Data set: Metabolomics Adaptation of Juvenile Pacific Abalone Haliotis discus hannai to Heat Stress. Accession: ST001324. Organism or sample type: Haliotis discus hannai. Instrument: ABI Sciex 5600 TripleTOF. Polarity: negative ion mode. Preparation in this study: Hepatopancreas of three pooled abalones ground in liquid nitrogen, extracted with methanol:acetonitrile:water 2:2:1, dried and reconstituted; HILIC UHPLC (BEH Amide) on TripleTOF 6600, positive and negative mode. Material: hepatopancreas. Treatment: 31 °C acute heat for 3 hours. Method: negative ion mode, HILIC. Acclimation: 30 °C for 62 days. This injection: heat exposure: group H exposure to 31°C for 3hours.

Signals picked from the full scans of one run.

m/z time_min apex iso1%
698.497 0.68 5.6e3 -
490.109 0.69 1.4e4 -
537.516 0.69 1.0e4 -
400.235 0.69 9.3e3 -
629.480 0.69 9.0e3 -
274.090 0.69 7.6e3 -
474.107 0.69 6.9e3 -
351.054 0.69 6.8e3 -
861.628 0.69 6.3e3 -
694.508 0.69 5.5e3 -
430.283 0.69 4.3e3 -
332.074 0.70 1.4e4 -
404.266 0.70 1.3e4 -
581.488 0.70 1.0e4 -
595.297 0.70 9.2e3 -
241.029 0.70 7.0e3 -
522.290 0.70 5.7e3 -
710.469 0.70 5.6e3 -
286.087 0.70 5.6e3 -
780.453 0.70 4.7e3 -
366.099 0.71 1.5e4 -
640.306 0.71 1.5e4 -
564.259 0.71 1.3e4 -
208.037 0.72 1.4e4 -
596.281 0.72 1.3e4 -
496.269 0.72 1.3e4 -
578.454 0.72 1.1e4 -
440.227 0.72 9.6e3 -
302.120 0.72 9.0e3 -
297.166 0.72 8.9e3 -
522.283 0.72 8.5e3 -
463.267 0.72 6.7e3 -
87.012 0.72 5.0e3 -
502.104 0.72 3.3e3 -
149.993 0.73 1.5e4 -
182.004 0.73 9.9e3 -
442.245 0.73 7.8e3 -
582.272 0.73 4.7e3 -
135.050 0.73 4.5e3 -
209.126 0.73 4.1e3 -
